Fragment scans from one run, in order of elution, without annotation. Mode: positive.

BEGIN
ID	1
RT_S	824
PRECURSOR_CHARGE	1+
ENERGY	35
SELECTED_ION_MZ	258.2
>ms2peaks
(239.8,100)
END

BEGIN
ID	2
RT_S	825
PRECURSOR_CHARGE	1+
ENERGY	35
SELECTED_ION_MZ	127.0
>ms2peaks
(126.7,100)
(116.9,1)
(105.9,1)
END

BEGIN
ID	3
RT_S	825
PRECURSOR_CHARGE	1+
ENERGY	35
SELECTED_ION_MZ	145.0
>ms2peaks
(116.9,100)
END

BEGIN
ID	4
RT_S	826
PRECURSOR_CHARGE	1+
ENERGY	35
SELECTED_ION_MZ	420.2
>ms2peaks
(419.8,15)
(413.9,5)
(401.7,5)
(257.8,100)
(239.8,20)
END

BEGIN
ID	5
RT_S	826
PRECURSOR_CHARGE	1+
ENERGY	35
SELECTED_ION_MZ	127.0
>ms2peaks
(126.7,100)
END

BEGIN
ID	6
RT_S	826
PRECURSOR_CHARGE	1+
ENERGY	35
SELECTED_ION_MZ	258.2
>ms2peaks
(239.7,100)
END

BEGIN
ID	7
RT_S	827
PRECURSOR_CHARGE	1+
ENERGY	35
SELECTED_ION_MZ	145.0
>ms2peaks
(144.7,100)
(111.0,1)
END

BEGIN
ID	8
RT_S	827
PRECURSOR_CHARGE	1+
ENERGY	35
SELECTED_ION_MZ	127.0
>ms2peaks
(126.8,100)
(116.9,1)
END

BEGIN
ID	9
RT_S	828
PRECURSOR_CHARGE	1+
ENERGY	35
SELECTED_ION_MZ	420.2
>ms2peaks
(419.9,15)
(413.9,6)
(401.7,7)
(257.7,100)
(239.8,21)
END

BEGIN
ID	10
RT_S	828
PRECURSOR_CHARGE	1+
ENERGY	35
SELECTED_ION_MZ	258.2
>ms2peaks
(239.8,100)
END

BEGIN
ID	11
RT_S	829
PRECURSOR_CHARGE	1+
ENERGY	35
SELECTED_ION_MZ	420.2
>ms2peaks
(420.0,22)
(414.1,7)
(401.5,7)
(257.7,100)
(239.8,22)
END

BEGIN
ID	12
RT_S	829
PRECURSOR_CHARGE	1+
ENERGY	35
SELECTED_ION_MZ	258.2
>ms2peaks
(240.8,4)
(239.8,100)
END

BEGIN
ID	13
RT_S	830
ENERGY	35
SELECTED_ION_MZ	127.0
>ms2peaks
(126.7,100)
(85.1,1)
END

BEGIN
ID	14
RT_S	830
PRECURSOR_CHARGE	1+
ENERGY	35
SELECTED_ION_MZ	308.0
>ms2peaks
(307.6,100)
(292.2,1)
(290.7,1)
(279.8,1)
(277.9,1)
(264.0,1)
(262.2,1)
(249.9,1)
(248.8,1)
(246.2,1)
(233.9,1)
(98.9,1)
END

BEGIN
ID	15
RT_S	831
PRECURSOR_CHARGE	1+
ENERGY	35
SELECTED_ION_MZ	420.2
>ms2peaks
(419.9,21)
(414.0,7)
(402.6,3)
(401.6,7)
(257.8,100)
(239.9,23)
END

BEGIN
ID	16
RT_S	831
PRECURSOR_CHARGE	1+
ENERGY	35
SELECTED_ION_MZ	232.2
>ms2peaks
(231.8,100)
END

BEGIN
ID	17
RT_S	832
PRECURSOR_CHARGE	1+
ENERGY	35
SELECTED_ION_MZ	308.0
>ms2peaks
(307.6,100)
(298.2,1)
(265.7,1)
(262.8,1)
(261.8,1)
(250.0,1)
(248.8,1)
(243.8,1)
(230.9,1)
(229.9,1)
(178.8,1)
(122.9,1)
END

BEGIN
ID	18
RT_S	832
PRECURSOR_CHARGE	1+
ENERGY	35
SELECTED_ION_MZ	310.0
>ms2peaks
(309.6,100)
(300.9,1)
(292.8,1)
(291.7,1)
(290.0,1)
(274.7,1)
(264.7,1)
(252.1,1)
(250.0,1)
(245.8,1)
(240.0,1)
(218.9,1)
(197.9,1)
END

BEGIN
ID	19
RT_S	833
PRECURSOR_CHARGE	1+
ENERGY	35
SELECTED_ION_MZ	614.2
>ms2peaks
(613.9,10)
(596.5,19)
(434.6,100)
(272.7,59)
END

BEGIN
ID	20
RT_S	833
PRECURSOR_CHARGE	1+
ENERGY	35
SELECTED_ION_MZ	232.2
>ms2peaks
(232.7,4)
(231.8,100)
END

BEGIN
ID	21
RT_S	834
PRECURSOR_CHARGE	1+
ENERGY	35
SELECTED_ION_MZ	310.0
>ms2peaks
(309.7,100)
(291.7,1)
END

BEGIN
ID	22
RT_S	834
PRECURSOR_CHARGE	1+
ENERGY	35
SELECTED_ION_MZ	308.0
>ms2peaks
(307.6,100)
(289.8,1)
(288.9,1)
(287.8,1)
(279.9,1)
(277.8,1)
(273.2,1)
(269.9,1)
(267.8,1)
(265.7,1)
(265.0,1)
(262.8,1)
(261.7,1)
(261.0,1)
(252.9,1)
(248.8,1)
(247.8,1)
(234.0,1)
(218.0,1)
(125.0,1)
END

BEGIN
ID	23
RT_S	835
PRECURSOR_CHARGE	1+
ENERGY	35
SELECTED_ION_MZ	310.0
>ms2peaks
(309.6,100)
(298.0,1)
(292.9,1)
(291.8,1)
(289.8,1)
(281.8,1)
(274.0,1)
(268.7,1)
(267.8,1)
(264.8,1)
(263.7,1)
(250.9,1)
(228.9,1)
(207.9,1)
(188.9,1)
(138.8,1)
END

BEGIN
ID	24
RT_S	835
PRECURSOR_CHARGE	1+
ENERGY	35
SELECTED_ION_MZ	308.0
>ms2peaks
(307.7,100)
(290.8,1)
(289.7,1)
END

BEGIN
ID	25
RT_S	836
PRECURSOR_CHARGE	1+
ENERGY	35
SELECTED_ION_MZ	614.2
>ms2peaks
(613.9,15)
(596.5,24)
(595.7,4)
(434.7,100)
(434.0,21)
(272.9,65)
END

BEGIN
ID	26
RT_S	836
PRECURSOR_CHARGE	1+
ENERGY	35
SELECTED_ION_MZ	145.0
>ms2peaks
(144.7,100)
END

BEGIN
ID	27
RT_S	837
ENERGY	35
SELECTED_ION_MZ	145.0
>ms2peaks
(144.7,100)
(142.8,1)
END

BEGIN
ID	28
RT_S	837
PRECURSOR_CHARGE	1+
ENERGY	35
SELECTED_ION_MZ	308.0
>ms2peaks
(307.7,100)
END

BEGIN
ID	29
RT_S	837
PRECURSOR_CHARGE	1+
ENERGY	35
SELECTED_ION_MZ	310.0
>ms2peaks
(300.7,30)
(292.7,31)
(291.7,100)
(279.7,4)
(274.8,13)
(268.8,19)
(264.8,25)
(263.7,40)
(251.9,7)
(213.8,5)
(188.9,14)
END

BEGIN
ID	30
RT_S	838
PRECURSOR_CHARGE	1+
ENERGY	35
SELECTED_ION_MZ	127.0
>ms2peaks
(126.6,100)
END

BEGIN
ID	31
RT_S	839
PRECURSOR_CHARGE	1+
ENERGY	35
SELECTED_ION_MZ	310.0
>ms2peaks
(309.6,100)
(307.8,1)
(306.0,1)
(300.3,1)
(292.7,1)
(291.8,1)
(289.9,1)
(288.9,1)
(281.7,1)
(274.8,1)
(268.7,1)
(266.9,1)
(265.0,1)
(248.8,1)
(246.7,1)
(222.1,1)
(221.2,1)
(188.9,1)
(169.8,1)
(151.9,1)
(139.0,1)
(134.9,1)
END

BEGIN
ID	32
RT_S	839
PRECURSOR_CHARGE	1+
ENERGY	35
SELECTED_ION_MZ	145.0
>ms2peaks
(144.6,100)
END

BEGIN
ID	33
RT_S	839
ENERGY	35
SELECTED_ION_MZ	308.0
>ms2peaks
(307.7,100)
END

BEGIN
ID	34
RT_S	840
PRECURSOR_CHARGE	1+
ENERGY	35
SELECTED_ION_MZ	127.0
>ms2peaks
(126.7,100)
END

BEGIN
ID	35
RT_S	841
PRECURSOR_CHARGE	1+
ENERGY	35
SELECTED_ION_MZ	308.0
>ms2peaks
(307.7,100)
(306.0,1)
(298.9,1)
(290.8,1)
(289.7,1)
(279.8,1)
(277.8,1)
(262.9,1)
(247.9,1)
(239.8,1)
(224.9,1)
(211.1,1)
(210.0,1)
(180.8,1)
(149.0,1)
(122.8,1)
END

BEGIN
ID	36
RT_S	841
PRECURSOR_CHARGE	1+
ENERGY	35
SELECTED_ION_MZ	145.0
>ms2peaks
(144.7,100)
(91.1,1)
END

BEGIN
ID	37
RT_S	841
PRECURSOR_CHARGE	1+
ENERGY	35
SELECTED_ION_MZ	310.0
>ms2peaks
(309.7,100)
(301.2,1)
(292.8,1)
(291.9,1)
(286.7,1)
(281.9,1)
(274.0,1)
(273.3,1)
(268.7,1)
(264.7,1)
(253.8,1)
(252.0,1)
(250.8,1)
(249.8,1)
(235.9,1)
(219.9,1)
(203.8,1)
(187.8,1)
(123.9,1)
END

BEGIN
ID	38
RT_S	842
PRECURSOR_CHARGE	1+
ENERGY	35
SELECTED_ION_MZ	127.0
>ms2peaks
(126.7,100)
END

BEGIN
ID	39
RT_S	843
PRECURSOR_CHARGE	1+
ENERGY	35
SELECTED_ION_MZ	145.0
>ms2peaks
(132.0,12)
(121.2,100)
(68.9,58)
END

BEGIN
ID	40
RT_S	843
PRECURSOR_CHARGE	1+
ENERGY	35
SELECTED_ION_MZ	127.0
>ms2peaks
(126.6,100)
END

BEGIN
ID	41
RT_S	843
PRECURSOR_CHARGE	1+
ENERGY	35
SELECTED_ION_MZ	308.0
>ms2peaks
(307.7,100)
(305.9,1)
(290.7,1)
(279.7,1)
(272.9,1)
(271.8,1)
(266.7,1)
(249.8,1)
(248.8,1)
(244.1,1)
(231.9,1)
(149.8,1)
END

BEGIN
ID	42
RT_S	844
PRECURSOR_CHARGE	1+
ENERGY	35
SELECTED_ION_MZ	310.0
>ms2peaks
(309.6,100)
(293.2,1)
(290.8,1)
(284.1,1)
(283.1,1)
(281.7,1)
(270.9,1)
(268.7,1)
(264.9,1)
(263.8,1)
(252.0,1)
(250.9,1)
(233.8,1)
(223.0,1)
(217.9,1)
(192.9,1)
(187.8,1)
(174.2,1)
(171.9,1)
(151.9,1)
(127.0,1)
END

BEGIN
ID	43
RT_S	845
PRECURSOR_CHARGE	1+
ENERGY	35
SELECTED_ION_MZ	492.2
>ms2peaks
(473.8,100)
(329.6,31)
(311.8,9)
END

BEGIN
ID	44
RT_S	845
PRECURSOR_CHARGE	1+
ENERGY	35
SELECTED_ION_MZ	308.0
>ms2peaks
(307.6,100)
(290.8,1)
(290.1,1)
(289.3,1)
(287.7,1)
(277.9,1)
(272.7,1)
(271.7,1)
(266.7,1)
(265.7,1)
(262.8,1)
(261.7,1)
(255.8,1)
(248.8,1)
(231.0,1)
(214.1,1)
(154.9,1)
END

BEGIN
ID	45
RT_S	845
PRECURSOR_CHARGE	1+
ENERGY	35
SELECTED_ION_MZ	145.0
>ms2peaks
(144.7,100)
END

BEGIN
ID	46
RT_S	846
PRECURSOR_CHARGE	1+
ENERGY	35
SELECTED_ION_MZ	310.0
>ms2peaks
(309.6,100)
(300.7,1)
(297.9,1)
(293.9,1)
(292.7,1)
(291.8,1)
(289.3,1)
(286.9,1)
(286.2,1)
(283.7,1)
(281.9,1)
(274.9,1)
(274.0,1)
(268.7,1)
(264.8,1)
(263.8,1)
(250.9,1)
(249.7,1)
(212.8,1)
(209.8,1)
(190.0,1)
(188.9,1)
END

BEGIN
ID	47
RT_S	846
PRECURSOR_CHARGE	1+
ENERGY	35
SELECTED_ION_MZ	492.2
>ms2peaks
(473.7,100)
(329.8,30)
(311.8,8)
END

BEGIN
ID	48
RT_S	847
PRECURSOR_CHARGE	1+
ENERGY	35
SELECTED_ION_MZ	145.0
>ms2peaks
(144.6,100)
END

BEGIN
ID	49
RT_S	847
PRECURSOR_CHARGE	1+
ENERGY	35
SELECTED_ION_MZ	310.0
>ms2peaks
(309.6,100)
(301.4,1)
(300.2,1)
(295.8,1)
(291.8,1)
(289.8,1)
(284.0,1)
(282.0,1)
(264.9,1)
(251.9,1)
(250.9,1)
(233.2,1)
(208.1,1)
(188.8,1)
(179.8,1)
(170.8,1)
(123.1,1)
(100.9,1)
END

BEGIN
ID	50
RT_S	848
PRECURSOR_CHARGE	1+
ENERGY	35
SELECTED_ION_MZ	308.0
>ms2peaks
(307.7,100)
(290.7,1)
(284.9,1)
(279.9,1)
(271.0,1)
(263.0,1)
(262.0,1)
(254.9,1)
(248.7,1)
(246.0,1)
(226.7,1)
(225.8,1)
(218.9,1)
(210.0,1)
(152.0,1)
END

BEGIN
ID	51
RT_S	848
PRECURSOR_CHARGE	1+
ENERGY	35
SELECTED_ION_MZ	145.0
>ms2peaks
(144.8,100)
(116.9,1)
(108.8,1)
END

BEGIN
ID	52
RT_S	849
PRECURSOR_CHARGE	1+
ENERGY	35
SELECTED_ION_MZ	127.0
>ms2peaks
(126.7,100)
END

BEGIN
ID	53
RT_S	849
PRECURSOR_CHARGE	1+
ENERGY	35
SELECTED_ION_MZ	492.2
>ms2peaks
(491.8,4)
(473.8,100)
(329.6,30)
(311.8,9)
END

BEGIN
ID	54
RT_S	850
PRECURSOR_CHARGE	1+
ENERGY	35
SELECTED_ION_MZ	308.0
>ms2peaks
(307.6,100)
(298.3,1)
(290.9,1)
(279.9,1)
(268.0,1)
(266.8,1)
(263.9,1)
(262.8,1)
(262.0,1)
(243.8,1)
(235.0,1)
(233.8,1)
(227.2,1)
(221.9,1)
(209.9,1)
(206.9,1)
(198.9,1)
(182.8,1)
(178.0,1)
(165.9,1)
(160.9,1)
(98.9,1)
END

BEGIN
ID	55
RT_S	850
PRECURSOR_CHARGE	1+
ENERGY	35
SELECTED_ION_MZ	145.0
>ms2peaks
(144.8,100)
END

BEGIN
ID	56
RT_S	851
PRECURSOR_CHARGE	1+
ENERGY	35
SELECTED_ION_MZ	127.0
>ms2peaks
(126.7,100)
END

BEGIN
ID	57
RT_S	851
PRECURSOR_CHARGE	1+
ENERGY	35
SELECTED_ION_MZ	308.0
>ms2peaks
(307.7,100)
(289.8,1)
END

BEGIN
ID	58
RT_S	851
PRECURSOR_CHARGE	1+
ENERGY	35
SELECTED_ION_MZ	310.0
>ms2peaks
(309.6,100)
(292.7,1)
(291.7,1)
(281.8,1)
(274.2,1)
(268.8,1)
(264.7,1)
(263.8,1)
(249.8,1)
(246.8,1)
(228.9,1)
(227.9,1)
(210.8,1)
(187.1,1)
(122.8,1)
END

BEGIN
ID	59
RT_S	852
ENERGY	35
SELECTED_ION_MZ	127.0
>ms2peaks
(126.7,100)
END

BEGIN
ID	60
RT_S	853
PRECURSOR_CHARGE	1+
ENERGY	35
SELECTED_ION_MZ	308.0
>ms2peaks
(307.7,100)
(289.8,1)
END

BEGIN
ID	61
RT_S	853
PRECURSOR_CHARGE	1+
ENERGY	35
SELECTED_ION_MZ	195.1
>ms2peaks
(194.8,100)
(177.8,1)
(174.2,1)
(135.9,1)
END

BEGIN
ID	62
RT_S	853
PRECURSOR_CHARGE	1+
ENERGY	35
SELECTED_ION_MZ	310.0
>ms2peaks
(309.7,100)
END

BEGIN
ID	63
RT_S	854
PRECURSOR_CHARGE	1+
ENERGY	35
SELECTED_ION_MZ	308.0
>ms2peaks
(307.7,100)
(289.9,1)
END

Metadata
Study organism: Solanum lycopersicum
Acquired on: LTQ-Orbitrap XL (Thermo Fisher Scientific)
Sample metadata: cultivar: Micro-Tom; dev stage: stage 2 fruit; tissue: fruit; ecotype: Micro-Tom; organism: Solanum lycopersicum
Title: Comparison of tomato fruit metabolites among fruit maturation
